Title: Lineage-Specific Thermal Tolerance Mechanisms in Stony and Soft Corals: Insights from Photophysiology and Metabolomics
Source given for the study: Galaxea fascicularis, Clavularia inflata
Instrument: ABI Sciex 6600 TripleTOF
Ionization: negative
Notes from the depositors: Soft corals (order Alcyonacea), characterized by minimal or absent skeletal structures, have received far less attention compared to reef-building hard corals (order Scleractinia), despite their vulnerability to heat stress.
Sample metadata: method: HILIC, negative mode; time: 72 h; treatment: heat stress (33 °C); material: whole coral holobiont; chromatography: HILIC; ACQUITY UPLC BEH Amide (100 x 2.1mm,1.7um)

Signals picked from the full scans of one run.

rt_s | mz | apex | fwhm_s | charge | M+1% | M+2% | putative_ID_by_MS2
28 | 177.066 | 3.5e5 | 3 | 1 | 12 | 1 |
28 | 279.098 | 1.7e5 | 7 | 1 | 16 | - |
28 | 198.040 | 1.2e5 | 5 | 1 | 11 | - | C8H8NO5-
28 | 285.017 | 7.8e4 | 5 | 1 | 13 | - |
28 | 811.273 | 7.0e4 | 4 | 1 | 42 | 13 |
29 | 281.141 | 8.7e5 | 5 | 1 | 14 | - | C12H25O5S-
29 | 322.093 | 4.3e5 | 3 | - | - | - |
29 | 297.151 | 3.1e5 | 3 | 1 | 18 | 6 | C16H25O3S-
29 | 323.089 | 2.7e5 | 5 | 1 | 18 | - |
29 | 419.107 | 2.7e5 | 5 | 1 | 26 | - |
29 | 154.050 | 2.6e5 | 6 | 1 | 9 | - |
29 | 120.008 | 1.7e5 | 6 | 1 | 8 | - | C6H2NO2-
29 | 369.192 | 1.5e5 | 3 | 1 | 16 | - |
29 | 473.164 | 1.4e5 | 4 | 1 | 30 | - |
29 | 152.035 | 8.8e4 | 6 | - | - | - | C7H6NO3-
29 | 126.904 | 7.2e4 | 7 | - | - | - |
29 | 221.084 | 5.0e4 | 3 | - | - | - |
30 | 169.013 | 1.3e5 | 4 | 1 | 10 | - |
30 | 181.013 | 5.2e4 | 4 | - | - | - |
30 | 388.113 | 4.8e5 | 5 | 1 | 24 | 5 |
30 | 133.004 | 3.6e5 | 3 | - | - | - | C6HN2O2-
30 | 251.095 | 3.0e5 | 3 | 1 | 13 | - |
30 | 122.996 | 2.5e5 | 3 | - | - | - |
30 | 413.218 | 9.4e4 | 4 | - | - | - |
30 | 434.152 | 8.2e4 | 4 | 1 | 23 | - |
30 | 314.112 | 5.7e4 | 4 | 1 | 25 | - |
30 | 171.056 | 5.6e4 | 4 | - | - | - |
30 | 287.103 | 4.8e4 | 4 | - | - | - |
31 | 394.124 | 1.6e6 | 3 | 1 | 20 | 4 |
31 | 348.083 | 7.2e5 | 3 | 1 | 18 | - |
31 | 276.087 | 5.1e5 | 5 | 1 | 21 | - |
31 | 357.155 | 4.7e5 | 5 | 1 | 21 | - |
31 | 191.045 | 4.1e5 | 3 | - | - | - | C9H7N2O3-
31 | 369.119 | 3.2e5 | 3 | 1 | 23 | - |
31 | 688.514 | 2.8e5 | 3 | 1 | 46 | - |
31 | 293.077 | 2.7e5 | 3 | - | - | - |
31 | 660.485 | 2.7e5 | 3 | 1 | 42 | - |
31 | 563.196 | 2.4e5 | 4 | - | - | - |
31 | 254.066 | 2.1e5 | 3 | - | - | - |
31 | 227.055 | 2.0e5 | 3 | - | - | - | C10H11O6-
